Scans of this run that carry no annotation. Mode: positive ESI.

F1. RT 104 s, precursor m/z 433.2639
| Peak | mz | I(rel) |
| ---: | ---: | ---: |
| 1 | 128.112 | 22 |
| 2 | 138.072 | 22 |
| 3 | 141.038 | 21 |
| 4 | 172.100 | 21 |
| 5 | 173.089 | 23 |
| 6 | 173.129 | 100 |
| 7 | 185.028 | 18 |
| 8 | 187.098 | 25 |
| 9 | 201.120 | 49 |
| 10 | 202.194 | 19 |
| 11 | 209.100 | 21 |
| 12 | 233.012 | 19 |
| 13 | 233.148 | 19 |
| 14 | 236.004 | 27 |
| 15 | 243.173 | 20 |
| 16 | 275.168 | 18 |
| 17 | 289.316 | 18 |
| 18 | 295.188 | 20 |
| 19 | 337.203 | 20 |
| 20 | 347.236 | 18 |
| 21 | 355.186 | 24 |
| 22 | 422.763 | 20 |

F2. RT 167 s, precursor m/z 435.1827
| Peak | mz | I(rel) |
| ---: | ---: | ---: |
| 1 | 143.118 | 19 |
| 2 | 173.089 | 26 |
| 3 | 178.118 | 11 |
| 4 | 178.933 | 11 |
| 5 | 187.104 | 14 |
| 6 | 200.113 | 13 |
| 7 | 201.035 | 11 |
| 8 | 201.120 | 14 |
| 9 | 206.102 | 12 |
| 10 | 238.070 | 14 |
| 11 | 276.151 | 14 |
| 12 | 278.074 | 11 |
| 13 | 279.033 | 14 |
| 14 | 282.112 | 12 |
| 15 | 309.142 | 12 |
| 16 | 320.154 | 13 |
| 17 | 327.166 | 15 |
| 18 | 339.229 | 14 |
| 19 | 361.147 | 42 |
| 20 | 415.215 | 15 |
| 21 | 426.191 | 11 |
| 22 | 435.182 | 100 |

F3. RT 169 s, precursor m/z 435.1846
| Peak | mz | I(rel) |
| ---: | ---: | ---: |
| 1 | 107.077 | 9 |
| 2 | 108.046 | 11 |
| 3 | 120.084 | 17 |
| 4 | 121.067 | 13 |
| 5 | 128.106 | 9 |
| 6 | 129.102 | 14 |
| 7 | 130.066 | 10 |
| 8 | 136.075 | 13 |
| 9 | 180.033 | 10 |
| 10 | 185.039 | 10 |
| 11 | 191.119 | 10 |
| 12 | 212.045 | 14 |
| 13 | 218.073 | 9 |
| 14 | 236.053 | 10 |
| 15 | 248.847 | 10 |
| 16 | 255.108 | 10 |
| 17 | 284.049 | 10 |
| 18 | 287.103 | 14 |
| 19 | 321.145 | 9 |
| 20 | 342.210 | 11 |
| 21 | 361.146 | 25 |
| 22 | 435.184 | 100 |

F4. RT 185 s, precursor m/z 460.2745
| Peak | mz | I(rel) |
| ---: | ---: | ---: |
| 1 | 107.052 | 13 |
| 2 | 110.073 | 18 |
| 3 | 129.102 | 33 |
| 4 | 129.129 | 13 |
| 5 | 130.053 | 20 |
| 6 | 147.075 | 51 |
| 7 | 173.129 | 100 |
| 8 | 187.107 | 18 |
| 9 | 201.124 | 39 |
| 10 | 230.081 | 23 |
| 11 | 230.117 | 18 |
| 12 | 231.094 | 16 |
| 13 | 233.149 | 19 |
| 14 | 243.136 | 24 |
| 15 | 247.951 | 15 |
| 16 | 260.157 | 21 |
| 17 | 279.140 | 18 |
| 18 | 314.206 | 25 |
| 19 | 337.165 | 14 |
| 20 | 370.657 | 14 |
| 21 | 414.175 | 21 |
| 22 | 448.465 | 16 |

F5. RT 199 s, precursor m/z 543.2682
| Peak | mz | I(rel) |
| ---: | ---: | ---: |
| 1 | 110.071 | 42 |
| 2 | 129.105 | 8 |
| 3 | 167.095 | 9 |
| 4 | 195.089 | 28 |
| 5 | 200.139 | 10 |
| 6 | 213.092 | 9 |
| 7 | 220.105 | 9 |
| 8 | 229.154 | 9 |
| 9 | 237.130 | 14 |
| 10 | 265.129 | 11 |
| 11 | 279.134 | 100 |
| 12 | 280.136 | 37 |
| 13 | 281.147 | 8 |
| 14 | 302.092 | 8 |
| 15 | 318.192 | 9 |
| 16 | 324.129 | 20 |
| 17 | 336.199 | 17 |
| 18 | 337.204 | 7 |
| 19 | 439.157 | 39 |
| 20 | 482.199 | 11 |
| 21 | 510.192 | 18 |
| 22 | 522.273 | 7 |

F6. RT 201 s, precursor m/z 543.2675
| Peak | mz | I(rel) |
| ---: | ---: | ---: |
| 1 | 110.072 | 29 |
| 2 | 171.152 | 4 |
| 3 | 182.083 | 4 |
| 4 | 195.088 | 15 |
| 5 | 233.127 | 8 |
| 6 | 237.137 | 7 |
| 7 | 265.131 | 5 |
| 8 | 279.134 | 100 |
| 9 | 280.135 | 15 |
| 10 | 302.097 | 4 |
| 11 | 306.116 | 5 |
| 12 | 324.132 | 10 |
| 13 | 336.203 | 21 |
| 14 | 337.204 | 5 |
| 15 | 373.134 | 7 |
| 16 | 393.221 | 7 |
| 17 | 439.157 | 16 |
| 18 | 440.162 | 7 |
| 19 | 482.201 | 5 |
| 20 | 510.195 | 13 |
| 21 | 511.199 | 5 |
| 22 | 522.264 | 5 |

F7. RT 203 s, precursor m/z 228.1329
| Peak | mz | I(rel) |
| ---: | ---: | ---: |
| 1 | 103.059 | 3 |
| 2 | 104.877 | 3 |
| 3 | 110.034 | 2 |
| 4 | 117.056 | 2 |
| 5 | 119.150 | 2 |
| 6 | 127.054 | 5 |
| 7 | 130.066 | 4 |
| 8 | 132.076 | 2 |
| 9 | 141.054 | 4 |
| 10 | 153.057 | 5 |
| 11 | 154.065 | 42 |
| 12 | 162.027 | 3 |
| 13 | 179.059 | 6 |
| 14 | 180.066 | 3 |
| 15 | 181.076 | 100 |
| 16 | 181.109 | 4 |
| 17 | 182.078 | 15 |
| 18 | 199.086 | 52 |
| 19 | 199.119 | 4 |
| 20 | 200.089 | 9 |
| 21 | 204.987 | 2 |
| 22 | 210.067 | 4 |

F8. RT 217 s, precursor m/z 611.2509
| Peak | mz | I(rel) |
| ---: | ---: | ---: |
| 1 | 101.071 | 7 |
| 2 | 129.105 | 11 |
| 3 | 155.072 | 7 |
| 4 | 156.014 | 20 |
| 5 | 182.083 | 14 |
| 6 | 186.116 | 9 |
| 7 | 213.070 | 9 |
| 8 | 218.117 | 7 |
| 9 | 235.108 | 8 |
| 10 | 257.169 | 9 |
| 11 | 285.025 | 8 |
| 12 | 307.008 | 9 |
| 13 | 324.189 | 10 |
| 14 | 327.229 | 10 |
| 15 | 328.116 | 7 |
| 16 | 329.136 | 10 |
| 17 | 331.166 | 9 |
| 18 | 417.168 | 15 |
| 19 | 551.245 | 12 |
| 20 | 552.236 | 9 |
| 21 | 593.238 | 22 |
| 22 | 611.251 | 100 |

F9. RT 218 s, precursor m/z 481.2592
| Peak | mz | I(rel) |
| ---: | ---: | ---: |
| 1 | 95.068 | 11 |
| 2 | 110.072 | 9 |
| 3 | 121.087 | 12 |
| 4 | 123.046 | 13 |
| 5 | 129.104 | 16 |
| 6 | 156.012 | 29 |
| 7 | 173.128 | 13 |
| 8 | 181.083 | 15 |
| 9 | 187.144 | 16 |
| 10 | 201.111 | 9 |
| 11 | 203.125 | 9 |
| 12 | 223.107 | 12 |
| 13 | 253.160 | 12 |
| 14 | 297.119 | 10 |
| 15 | 309.083 | 10 |
| 16 | 342.973 | 12 |
| 17 | 378.985 | 16 |
| 18 | 396.191 | 11 |
| 19 | 404.198 | 10 |
| 20 | 437.164 | 14 |
| 21 | 438.247 | 11 |
| 22 | 481.262 | 100 |

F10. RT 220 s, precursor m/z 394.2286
| Peak | mz | I(rel) |
| ---: | ---: | ---: |
| 1 | 114.093 | 9 |
| 2 | 120.081 | 18 |
| 3 | 121.085 | 10 |
| 4 | 129.101 | 19 |
| 5 | 130.061 | 9 |
| 6 | 136.076 | 100 |
| 7 | 137.080 | 11 |
| 8 | 172.076 | 10 |
| 9 | 172.115 | 9 |
| 10 | 175.087 | 13 |
| 11 | 188.076 | 8 |
| 12 | 197.127 | 8 |
| 13 | 201.125 | 8 |
| 14 | 231.168 | 11 |
| 15 | 232.088 | 9 |
| 16 | 235.143 | 29 |
| 17 | 247.110 | 8 |
| 18 | 249.159 | 13 |
| 19 | 259.139 | 9 |
| 20 | 273.180 | 11 |
| 21 | 311.170 | 9 |
| 22 | 347.184 | 10 |

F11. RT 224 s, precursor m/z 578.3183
| Peak | mz | I(rel) |
| ---: | ---: | ---: |
| 1 | 129.100 | 16 |
| 2 | 136.079 | 13 |
| 3 | 142.086 | 14 |
| 4 | 156.015 | 13 |
| 5 | 173.127 | 21 |
| 6 | 183.113 | 27 |
| 7 | 185.163 | 27 |
| 8 | 201.124 | 17 |
| 9 | 214.150 | 13 |
| 10 | 215.101 | 13 |
| 11 | 215.139 | 12 |
| 12 | 216.100 | 12 |
| 13 | 217.142 | 13 |
| 14 | 229.149 | 14 |
| 15 | 279.132 | 100 |
| 16 | 280.139 | 24 |
| 17 | 282.174 | 22 |
| 18 | 284.119 | 12 |
| 19 | 285.018 | 14 |
| 20 | 295.153 | 14 |
| 21 | 347.147 | 15 |
| 22 | 359.126 | 12 |

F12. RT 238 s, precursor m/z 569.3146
| Peak | mz | I(rel) |
| ---: | ---: | ---: |
| 1 | 120.082 | 6 |
| 2 | 166.057 | 6 |
| 3 | 169.096 | 6 |
| 4 | 171.111 | 6 |
| 5 | 187.108 | 8 |
| 6 | 195.087 | 8 |
| 7 | 199.150 | 6 |
| 8 | 211.146 | 8 |
| 9 | 220.059 | 7 |
| 10 | 229.154 | 14 |
| 11 | 245.109 | 7 |
| 12 | 246.118 | 6 |
| 13 | 255.112 | 6 |
| 14 | 273.104 | 6 |
| 15 | 281.719 | 6 |
| 16 | 321.140 | 9 |
| 17 | 344.169 | 6 |
| 18 | 353.218 | 8 |
| 19 | 398.085 | 6 |
| 20 | 566.311 | 6 |
| 21 | 567.239 | 6 |
| 22 | 569.314 | 100 |

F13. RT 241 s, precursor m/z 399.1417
| Peak | mz | I(rel) |
| ---: | ---: | ---: |
| 1 | 102.059 | 19 |
| 2 | 110.075 | 30 |
| 3 | 120.081 | 36 |
| 4 | 133.099 | 23 |
| 5 | 143.118 | 48 |
| 6 | 146.984 | 18 |
| 7 | 149.079 | 18 |
| 8 | 183.154 | 33 |
| 9 | 185.093 | 26 |
| 10 | 188.104 | 23 |
| 11 | 202.064 | 25 |
| 12 | 213.158 | 24 |
| 13 | 229.154 | 100 |
| 14 | 244.132 | 27 |
| 15 | 260.111 | 21 |
| 16 | 262.118 | 26 |
| 17 | 283.171 | 22 |
| 18 | 298.228 | 18 |
| 19 | 307.736 | 20 |
| 20 | 320.218 | 19 |
| 21 | 339.149 | 19 |
| 22 | 399.139 | 26 |

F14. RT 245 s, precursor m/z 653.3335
| Peak | mz | I(rel) |
| ---: | ---: | ---: |
| 1 | 136.076 | 13 |
| 2 | 157.108 | 12 |
| 3 | 159.074 | 10 |
| 4 | 173.133 | 11 |
| 5 | 200.135 | 10 |
| 6 | 205.095 | 10 |
| 7 | 216.160 | 10 |
| 8 | 233.128 | 12 |
| 9 | 253.167 | 10 |
| 10 | 279.125 | 15 |
| 11 | 292.115 | 10 |
| 12 | 304.165 | 14 |
| 13 | 310.079 | 10 |
| 14 | 321.133 | 15 |
| 15 | 328.058 | 14 |
| 16 | 355.065 | 10 |
| 17 | 369.127 | 10 |
| 18 | 399.139 | 13 |
| 19 | 490.270 | 10 |
| 20 | 552.659 | 10 |
| 21 | 621.081 | 10 |
| 22 | 653.331 | 100 |

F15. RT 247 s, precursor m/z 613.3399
| Peak | mz | I(rel) |
| ---: | ---: | ---: |
| 1 | 120.082 | 14 |
| 2 | 136.080 | 12 |
| 3 | 173.124 | 10 |
| 4 | 187.108 | 13 |
| 5 | 213.115 | 11 |
| 6 | 215.143 | 15 |
| 7 | 216.141 | 9 |
| 8 | 270.142 | 8 |
| 9 | 279.133 | 9 |
| 10 | 292.093 | 21 |
| 11 | 303.054 | 17 |
| 12 | 313.190 | 9 |
| 13 | 373.252 | 9 |
| 14 | 375.190 | 8 |
| 15 | 387.221 | 8 |
| 16 | 431.142 | 8 |
| 17 | 443.130 | 8 |
| 18 | 512.257 | 8 |
| 19 | 547.103 | 8 |
| 20 | 553.194 | 8 |
| 21 | 583.278 | 9 |
| 22 | 613.340 | 100 |

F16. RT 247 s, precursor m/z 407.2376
| Peak | mz | I(rel) |
| ---: | ---: | ---: |
| 1 | 119.048 | 17 |
| 2 | 120.083 | 40 |
| 3 | 128.108 | 100 |
| 4 | 129.106 | 22 |
| 5 | 135.046 | 16 |
| 6 | 136.076 | 91 |
| 7 | 159.093 | 24 |
| 8 | 164.105 | 15 |
| 9 | 165.102 | 16 |
| 10 | 168.103 | 21 |
| 11 | 174.113 | 24 |
| 12 | 197.127 | 16 |
| 13 | 222.100 | 18 |
| 14 | 230.139 | 16 |
| 15 | 245.183 | 27 |
| 16 | 246.190 | 23 |
| 17 | 249.157 | 35 |
| 18 | 269.121 | 16 |
| 19 | 287.197 | 25 |
| 20 | 323.195 | 16 |
| 21 | 341.236 | 15 |
| 22 | 359.247 | 17 |

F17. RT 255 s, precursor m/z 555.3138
| Peak | mz | I(rel) |
| ---: | ---: | ---: |
| 1 | 103.056 | 14 |
| 2 | 120.081 | 22 |
| 3 | 121.084 | 8 |
| 4 | 128.070 | 8 |
| 5 | 129.104 | 13 |
| 6 | 171.114 | 9 |
| 7 | 183.147 | 16 |
| 8 | 197.107 | 9 |
| 9 | 199.179 | 27 |
| 10 | 200.139 | 9 |
| 11 | 200.187 | 9 |
| 12 | 217.118 | 22 |
| 13 | 223.103 | 15 |
| 14 | 227.173 | 24 |
| 15 | 228.135 | 9 |
| 16 | 229.092 | 11 |
| 17 | 229.155 | 100 |
| 18 | 230.158 | 10 |
| 19 | 244.123 | 9 |
| 20 | 258.106 | 10 |
| 21 | 284.123 | 9 |
| 22 | 330.198 | 16 |

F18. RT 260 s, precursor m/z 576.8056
| Peak | mz | I(rel) |
| ---: | ---: | ---: |
| 1 | 110.072 | 13 |
| 2 | 120.081 | 43 |
| 3 | 141.103 | 60 |
| 4 | 169.099 | 63 |
| 5 | 173.128 | 12 |
| 6 | 181.110 | 30 |
| 7 | 187.111 | 13 |
| 8 | 189.124 | 21 |
| 9 | 192.077 | 30 |
| 10 | 209.104 | 100 |
| 11 | 215.137 | 16 |
| 12 | 229.152 | 14 |
| 13 | 233.163 | 23 |
| 14 | 282.181 | 18 |
| 15 | 286.174 | 61 |
| 16 | 298.138 | 28 |
| 17 | 304.179 | 14 |
| 18 | 322.187 | 69 |
| 19 | 323.191 | 15 |
| 20 | 385.193 | 13 |
| 21 | 421.204 | 14 |
| 22 | 490.267 | 24 |

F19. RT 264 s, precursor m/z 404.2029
| Peak | mz | I(rel) |
| ---: | ---: | ---: |
| 1 | 108.085 | 26 |
| 2 | 110.072 | 26 |
| 3 | 129.101 | 33 |
| 4 | 138.093 | 20 |
| 5 | 149.059 | 18 |
| 6 | 156.103 | 19 |
| 7 | 157.103 | 30 |
| 8 | 173.072 | 18 |
| 9 | 180.098 | 21 |
| 10 | 181.115 | 18 |
| 11 | 209.108 | 18 |
| 12 | 216.140 | 21 |
| 13 | 226.120 | 25 |
| 14 | 237.085 | 20 |
| 15 | 257.181 | 21 |
| 16 | 271.150 | 23 |
| 17 | 280.118 | 19 |
| 18 | 291.080 | 26 |
| 19 | 358.260 | 21 |
| 20 | 382.884 | 18 |
| 21 | 397.838 | 19 |
| 22 | 404.200 | 100 |

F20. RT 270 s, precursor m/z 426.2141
| Peak | mz | I(rel) |
| ---: | ---: | ---: |
| 1 | 99.057 | 13 |
| 2 | 100.062 | 10 |
| 3 | 120.079 | 19 |
| 4 | 121.082 | 12 |
| 5 | 136.079 | 15 |
| 6 | 145.038 | 9 |
| 7 | 190.088 | 10 |
| 8 | 197.135 | 13 |
| 9 | 210.113 | 20 |
| 10 | 211.112 | 11 |
| 11 | 211.142 | 10 |
| 12 | 229.103 | 10 |
| 13 | 232.072 | 9 |
| 14 | 258.152 | 11 |
| 15 | 288.971 | 12 |
| 16 | 299.082 | 13 |
| 17 | 316.123 | 10 |
| 18 | 323.147 | 10 |
| 19 | 328.158 | 14 |
| 20 | 407.102 | 10 |
| 21 | 408.154 | 13 |
| 22 | 426.214 | 100 |

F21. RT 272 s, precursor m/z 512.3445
| Peak | mz | I(rel) |
| ---: | ---: | ---: |
| 1 | 110.071 | 14 |
| 2 | 120.082 | 34 |
| 3 | 129.106 | 20 |
| 4 | 136.075 | 13 |
| 5 | 143.116 | 62 |
| 6 | 147.110 | 14 |
| 7 | 157.140 | 18 |
| 8 | 171.112 | 39 |
| 9 | 183.148 | 16 |
| 10 | 185.131 | 14 |
| 11 | 209.138 | 16 |
| 12 | 211.144 | 13 |
| 13 | 215.138 | 27 |
| 14 | 229.156 | 100 |
| 15 | 242.086 | 16 |
| 16 | 243.068 | 12 |
| 17 | 252.105 | 17 |
| 18 | 302.147 | 17 |
| 19 | 384.262 | 15 |
| 20 | 385.151 | 14 |
| 21 | 430.337 | 12 |
| 22 | 509.242 | 14 |

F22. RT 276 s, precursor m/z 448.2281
| Peak | mz | I(rel) |
| ---: | ---: | ---: |
| 1 | 110.068 | 24 |
| 2 | 120.080 | 33 |
| 3 | 126.055 | 43 |
| 4 | 130.081 | 22 |
| 5 | 136.076 | 35 |
| 6 | 137.057 | 25 |
| 7 | 138.086 | 25 |
| 8 | 141.065 | 41 |
| 9 | 142.065 | 35 |
| 10 | 163.078 | 22 |
| 11 | 177.108 | 27 |
| 12 | 180.100 | 47 |
| 13 | 181.102 | 27 |
| 14 | 182.078 | 27 |
| 15 | 207.109 | 31 |
| 16 | 209.104 | 29 |
| 17 | 260.107 | 25 |
| 18 | 262.105 | 28 |
| 19 | 287.053 | 24 |
| 20 | 379.194 | 22 |
| 21 | 419.226 | 24 |
| 22 | 448.225 | 100 |

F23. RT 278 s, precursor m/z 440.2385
| Peak | mz | I(rel) |
| ---: | ---: | ---: |
| 1 | 108.082 | 20 |
| 2 | 120.080 | 37 |
| 3 | 126.092 | 17 |
| 4 | 129.067 | 15 |
| 5 | 150.054 | 83 |
| 6 | 152.071 | 16 |
| 7 | 167.063 | 18 |
| 8 | 168.102 | 16 |
| 9 | 177.097 | 18 |
| 10 | 185.125 | 16 |
| 11 | 215.113 | 21 |
| 12 | 240.124 | 14 |
| 13 | 243.130 | 22 |
| 14 | 259.184 | 14 |
| 15 | 269.123 | 16 |
| 16 | 299.136 | 79 |
| 17 | 300.141 | 30 |
| 18 | 301.152 | 22 |
| 19 | 315.137 | 15 |
| 20 | 317.149 | 100 |
| 21 | 318.154 | 18 |
| 22 | 399.227 | 16 |

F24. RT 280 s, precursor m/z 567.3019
| Peak | mz | I(rel) |
| ---: | ---: | ---: |
| 1 | 136.074 | 12 |
| 2 | 159.097 | 14 |
| 3 | 164.069 | 14 |
| 4 | 168.104 | 13 |
| 5 | 184.147 | 13 |
| 6 | 187.108 | 16 |
| 7 | 188.071 | 22 |
| 8 | 230.123 | 13 |
| 9 | 233.164 | 16 |
| 10 | 252.839 | 13 |
| 11 | 266.090 | 23 |
| 12 | 271.100 | 14 |
| 13 | 301.113 | 13 |
| 14 | 365.140 | 13 |
| 15 | 389.179 | 16 |
| 16 | 403.256 | 12 |
| 17 | 432.210 | 19 |
| 18 | 564.292 | 17 |
| 19 | 564.795 | 29 |
| 20 | 565.294 | 23 |
| 21 | 565.799 | 17 |
| 22 | 567.297 | 100 |

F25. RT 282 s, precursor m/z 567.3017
| Peak | mz | I(rel) |
| ---: | ---: | ---: |
| 1 | 111.046 | 23 |
| 2 | 120.080 | 25 |
| 3 | 129.103 | 25 |
| 4 | 130.059 | 23 |
| 5 | 155.070 | 18 |
| 6 | 162.087 | 18 |
| 7 | 187.113 | 25 |
| 8 | 199.099 | 19 |
| 9 | 207.056 | 18 |
| 10 | 229.152 | 30 |
| 11 | 294.133 | 17 |
| 12 | 305.150 | 20 |
| 13 | 362.096 | 18 |
| 14 | 371.141 | 25 |
| 15 | 377.129 | 18 |
| 16 | 393.211 | 25 |
| 17 | 415.228 | 17 |
| 18 | 559.282 | 17 |
| 19 | 564.285 | 27 |
| 20 | 564.787 | 36 |
| 21 | 565.283 | 27 |
| 22 | 567.298 | 100 |

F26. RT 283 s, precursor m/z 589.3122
| Peak | mz | I(rel) |
| ---: | ---: | ---: |
| 1 | 111.046 | 9 |
| 2 | 120.083 | 8 |
| 3 | 126.090 | 9 |
| 4 | 133.086 | 9 |
| 5 | 155.070 | 8 |
| 6 | 166.090 | 9 |
| 7 | 174.078 | 8 |
| 8 | 215.138 | 11 |
| 9 | 217.111 | 12 |
| 10 | 229.154 | 9 |
| 11 | 262.125 | 8 |
| 12 | 305.155 | 9 |
| 13 | 346.184 | 9 |
| 14 | 371.157 | 8 |
| 15 | 375.229 | 9 |
| 16 | 387.145 | 8 |
| 17 | 393.201 | 9 |
| 18 | 409.137 | 9 |
| 19 | 437.243 | 9 |
| 20 | 586.298 | 18 |
| 21 | 586.802 | 25 |
| 22 | 589.310 | 100 |

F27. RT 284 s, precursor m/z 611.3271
| Peak | mz | I(rel) |
| ---: | ---: | ---: |
| 1 | 99.045 | 15 |
| 2 | 120.078 | 16 |
| 3 | 133.063 | 12 |
| 4 | 183.151 | 19 |
| 5 | 191.109 | 15 |
| 6 | 194.095 | 13 |
| 7 | 217.085 | 13 |
| 8 | 261.127 | 13 |
| 9 | 307.139 | 13 |
| 10 | 344.176 | 26 |
| 11 | 345.177 | 19 |
| 12 | 437.243 | 12 |
| 13 | 470.260 | 16 |
| 14 | 481.266 | 17 |
| 15 | 486.252 | 20 |
| 16 | 503.295 | 13 |
| 17 | 556.226 | 12 |
| 18 | 608.319 | 18 |
| 19 | 609.288 | 13 |
| 20 | 609.319 | 15 |
| 21 | 609.815 | 16 |
| 22 | 611.327 | 100 |

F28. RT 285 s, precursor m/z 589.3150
| Peak | mz | I(rel) |
| ---: | ---: | ---: |
| 1 | 46.037 | 8 |
| 2 | 133.086 | 18 |
| 3 | 157.086 | 14 |
| 4 | 186.121 | 9 |
| 5 | 215.134 | 12 |
| 6 | 217.098 | 10 |
| 7 | 229.158 | 9 |
| 8 | 233.095 | 11 |
| 9 | 245.098 | 10 |
| 10 | 263.144 | 11 |
| 11 | 289.133 | 9 |
| 12 | 302.147 | 9 |
| 13 | 303.174 | 13 |
| 14 | 355.661 | 8 |
| 15 | 380.658 | 8 |
| 16 | 437.243 | 9 |
| 17 | 549.249 | 11 |
| 18 | 586.300 | 9 |
| 19 | 586.805 | 19 |
| 20 | 586.879 | 8 |
| 21 | 587.307 | 15 |
| 22 | 589.312 | 100 |

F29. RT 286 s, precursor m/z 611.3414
| Peak | mz | I(rel) |
| ---: | ---: | ---: |
| 1 | 116.073 | 38 |
| 2 | 120.083 | 32 |
| 3 | 133.085 | 49 |
| 4 | 136.076 | 31 |
| 5 | 177.110 | 30 |
| 6 | 232.109 | 28 |
| 7 | 243.136 | 24 |
| 8 | 263.135 | 34 |
| 9 | 274.133 | 29 |
| 10 | 343.165 | 79 |
| 11 | 344.176 | 79 |
| 12 | 345.181 | 52 |
| 13 | 349.178 | 25 |
| 14 | 360.106 | 38 |
| 15 | 390.966 | 25 |
| 16 | 425.219 | 25 |
| 17 | 486.249 | 46 |
| 18 | 512.164 | 26 |
| 19 | 592.254 | 29 |
| 20 | 608.316 | 71 |
| 21 | 608.820 | 70 |
| 22 | 609.321 | 100 |

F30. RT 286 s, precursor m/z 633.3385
| Peak | mz | I(rel) |
| ---: | ---: | ---: |
| 1 | 132.101 | 13 |
| 2 | 136.076 | 15 |
| 3 | 141.102 | 14 |
| 4 | 144.080 | 15 |
| 5 | 159.094 | 19 |
| 6 | 164.072 | 15 |
| 7 | 170.058 | 18 |
| 8 | 177.110 | 17 |
| 9 | 180.098 | 18 |
| 10 | 183.117 | 15 |
| 11 | 204.086 | 14 |
| 12 | 219.108 | 14 |
| 13 | 229.091 | 14 |
| 14 | 258.156 | 23 |
| 15 | 269.120 | 13 |
| 16 | 277.090 | 15 |
| 17 | 305.154 | 13 |
| 18 | 467.204 | 12 |
| 19 | 609.309 | 14 |
| 20 | 630.332 | 19 |
| 21 | 630.832 | 20 |
| 22 | 633.339 | 100 |

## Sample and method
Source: Homo sapiens
Acquired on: maXis
Study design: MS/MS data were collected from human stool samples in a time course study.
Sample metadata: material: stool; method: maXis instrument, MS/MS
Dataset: Human Stool Study from Human Stool
Keywords: Human, Time Course, Stool
